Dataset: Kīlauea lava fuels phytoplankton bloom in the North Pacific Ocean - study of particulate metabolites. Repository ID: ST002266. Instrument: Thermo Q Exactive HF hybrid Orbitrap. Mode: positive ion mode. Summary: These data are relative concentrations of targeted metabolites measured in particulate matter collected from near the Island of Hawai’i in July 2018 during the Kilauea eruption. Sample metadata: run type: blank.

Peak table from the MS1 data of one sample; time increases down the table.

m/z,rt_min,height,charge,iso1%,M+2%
181.014,13.21,1.2e5,-,-,-
131.534,13.22,4.5e5,-,-,-
132.035,13.22,6.5e4,-,-,-
196.048,13.22,1.8e5,-,-,-
94.546,13.22,1.1e5,-,-,-
209.077,13.22,8.6e4,-,-,-
111.538,13.22,4.0e4,-,-,-
214.115,13.22,3.8e4,-,-,-
213.283,13.22,3.5e4,-,-,-
199.988,13.23,3.9e5,-,-,-
111.541,13.23,2.2e5,-,-,-
216.096,13.23,1.2e5,-,-,-
278.027,13.23,1.1e5,-,-,-
180.073,13.23,7.0e4,-,-,-
159.030,13.23,6.9e4,-,-,-
202.004,13.23,6.3e4,-,-,-
167.548,13.23,5.6e4,-,-,-
208.575,13.23,4.9e5,2,20,-
95.050,13.23,1.1e5,-,-,-
148.112,13.23,9.8e4,-,-,-
144.138,13.23,8.7e4,-,-,-
186.185,13.23,6.7e4,-,-,-
199.054,13.23,6.4e4,-,-,-
163.133,13.23,5.8e4,-,-,-
293.930,13.23,3.2e4,-,-,-
215.089,13.24,1.5e5,-,-,-
217.089,13.24,1.2e5,-,-,-
319.054,13.24,1.2e5,-,-,-
279.159,13.24,1.0e5,1,22,-
370.066,13.24,1.0e5,-,-,-
187.126,13.24,9.3e4,-,-,-
216.094,13.24,8.7e4,-,-,-
198.185,13.24,7.6e4,-,-,-
228.232,13.24,7.3e4,-,-,-
140.143,13.24,4.7e4,-,-,-
128.107,13.24,4.7e4,-,-,-
372.063,13.24,4.1e4,-,-,-
214.064,13.24,3.7e4,-,-,-
274.090,13.24,3.7e4,-,-,-
228.105,13.24,3.6e4,-,-,-
190.058,13.24,3.3e4,-,-,-
209.573,13.24,3.2e4,-,-,-
142.996,13.24,3.2e4,-,-,-
199.181,13.25,1.4e5,-,-,-
102.092,13.25,1.2e5,-,-,-
215.087,13.25,7.5e4,-,-,-
189.060,13.25,5.9e4,-,-,-
182.027,13.25,4.8e4,-,-,-
142.004,13.25,4.6e4,-,-,-
150.128,13.25,3.4e4,-,-,-
134.097,13.25,3.2e4,-,-,-
214.901,13.25,3.2e4,-,-,-
160.023,13.26,4.7e4,-,-,-
222.579,13.26,5.7e4,-,-,-
156.991,13.27,1.3e5,-,-,-
94.546,13.27,1.0e5,-,-,-
169.009,13.27,4.4e4,-,-,-
183.989,13.27,4.4e4,-,-,-
380.095,13.27,3.3e4,-,-,-
95.050,13.28,9.1e4,-,-,-
188.563,13.29,1.5e5,-,-,-
124.041,13.30,4.7e4,-,-,-
94.546,13.30,1.1e5,-,-,-
102.042,13.31,5.0e4,-,-,-
111.021,13.32,5.7e5,-,-,-
131.035,13.32,4.1e4,-,-,-
156.991,13.32,1.5e5,-,-,-
188.563,13.32,1.3e5,-,-,-
124.042,13.32,4.0e4,-,-,-
94.546,13.34,1.0e5,-,-,-
102.092,13.35,1.1e5,-,-,-
199.988,13.35,3.4e5,-,-,-
111.021,13.36,5.6e5,-,-,-
95.050,13.36,7.7e4,-,-,-
94.546,13.37,1.0e5,-,-,-
124.041,13.37,4.1e4,-,-,-
102.042,13.40,5.4e4,-,-,-
122.558,13.40,3.8e4,-,-,-
156.991,13.41,1.4e5,-,-,-
199.988,13.42,3.2e5,-,-,-
222.581,13.42,4.5e4,-,-,-
103.956,13.42,2.6e5,-,-,-
94.546,13.43,1.3e5,-,-,-
214.986,13.43,7.0e4,-,-,-
102.092,13.44,1.0e5,-,-,-
111.021,13.45,5.4e5,-,-,-
131.035,13.45,5.7e4,-,-,-
205.017,13.45,2.7e5,-,-,-
199.988,13.46,3.3e5,-,-,-
103.956,13.46,2.5e5,-,-,-
143.562,13.46,5.7e4,-,-,-
218.157,13.47,3.6e4,-,-,-
90.009,13.47,3.2e4,-,-,-
141.984,13.48,6.3e4,-,-,-
124.041,13.48,4.5e4,-,-,-
173.916,13.49,6.9e4,-,-,-
102.026,13.49,3.8e4,-,-,-
419.316,13.50,4.3e4,-,-,-
211.984,13.50,1.7e5,-,-,-
122.557,13.50,3.3e4,-,-,-
